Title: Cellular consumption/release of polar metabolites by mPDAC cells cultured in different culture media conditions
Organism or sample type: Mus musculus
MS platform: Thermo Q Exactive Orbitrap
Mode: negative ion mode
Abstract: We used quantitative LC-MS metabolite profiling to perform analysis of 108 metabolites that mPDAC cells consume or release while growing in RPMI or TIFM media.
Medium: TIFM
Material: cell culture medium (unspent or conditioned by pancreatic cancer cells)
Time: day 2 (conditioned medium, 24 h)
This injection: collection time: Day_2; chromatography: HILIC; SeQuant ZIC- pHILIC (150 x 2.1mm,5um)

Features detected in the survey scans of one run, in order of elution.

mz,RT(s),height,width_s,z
334.957,483,4.8e4,5,-
304.018,483,4.2e4,8,-
133.993,483,4.0e4,13,-
154.089,483,3.7e4,6,-
138.068,484,2.0e5,5,-
164.076,484,1.9e5,11,-
120.068,484,1.1e5,13,-
136.053,484,1.0e5,6,-
118.070,484,7.6e4,14,-
140.073,484,6.9e4,57,-
122.977,484,6.4e4,39,-
424.130,485,1.2e5,16,-
117.930,485,9.1e4,32,-
187.110,485,7.8e4,11,-
290.140,485,6.0e4,16,-
340.996,485,5.1e4,15,-
502.107,485,4.5e4,7,-
245.160,485,4.2e4,7,-
94.972,485,3.6e4,13,-
285.123,487,1.2e5,18,-
282.036,487,1.1e5,21,-
637.950,487,7.8e4,11,-
91.949,487,6.5e4,13,-
215.094,487,5.4e4,31,-
218.072,487,4.6e4,18,-
115.005,487,3.9e4,7,-
85.030,487,3.9e4,38,-
94.973,487,3.7e4,19,-
240.062,488,1.5e5,18,-
188.095,488,1.2e5,35,-
123.049,488,1.1e5,13,-
261.086,488,8.8e4,15,-
179.058,488,8.5e4,5,-
242.043,488,7.2e4,21,-
259.050,488,6.4e4,18,-
216.296,488,5.8e4,16,-
129.020,488,5.7e4,7,-
188.418,488,5.5e4,12,-
287.176,488,4.8e4,13,-
92.471,488,4.7e4,16,-
85.216,488,4.4e4,14,-
116.026,488,3.7e4,14,-
133.802,488,3.6e4,6,-
115.955,488,3.6e4,12,-
105.003,488,3.5e4,43,-
85.187,488,3.4e4,12,-
85.209,488,3.2e4,8,-
154.064,489,1.4e5,15,-
168.752,489,6.5e4,13,-
865.159,489,6.2e4,19,-
350.360,489,6.1e4,16,-
166.995,489,5.9e4,19,-
165.602,489,5.6e4,13,-
360.119,489,5.2e4,16,-
256.743,489,5.2e4,15,-
205.875,489,4.9e4,16,-
80.040,489,4.7e4,11,-
128.692,489,4.3e4,14,-
117.436,489,3.6e4,16,-
81.552,489,3.4e4,15,-
74.194,489,3.2e4,15,-
74.212,489,3.1e4,15,-
136.053,490,2.1e5,11,-
159.487,490,1.8e5,8,-
423.967,490,1.4e5,5,-
257.005,490,9.7e4,8,-
159.428,490,8.2e4,12,-
183.969,490,8.1e4,57,-
506.354,490,6.3e4,13,-
469.732,490,6.2e4,8,-
144.137,490,5.8e4,18,-
129.057,490,5.7e4,11,-
115.973,490,5.5e4,16,-
271.319,490,5.5e4,15,-
189.099,490,5.5e4,9,-
264.920,490,4.8e4,18,-
232.613,490,4.8e4,19,-
89.206,490,4.8e4,8,-
85.251,490,4.7e4,18,-
115.041,490,4.6e4,22,-
149.317,490,4.6e4,16,-
108.137,490,4.5e4,16,-
74.204,490,4.5e4,12,-
197.527,490,4.3e4,18,-
109.795,490,4.0e4,14,-
79.105,490,4.0e4,14,-
98.940,490,3.9e4,16,-
140.834,490,3.7e4,7,-
141.648,490,3.7e4,8,-
98.797,490,3.6e4,13,-
71.795,490,3.5e4,18,-
102.372,490,3.5e4,8,-
99.418,490,3.4e4,16,-
97.989,490,3.4e4,19,-
74.228,490,2.9e4,14,-
425.126,491,2.3e5,16,-
230.988,491,2.2e5,99,-
80.289,491,2.2e5,14,-
394.213,491,2.1e5,21,-
157.086,491,1.8e5,13,-
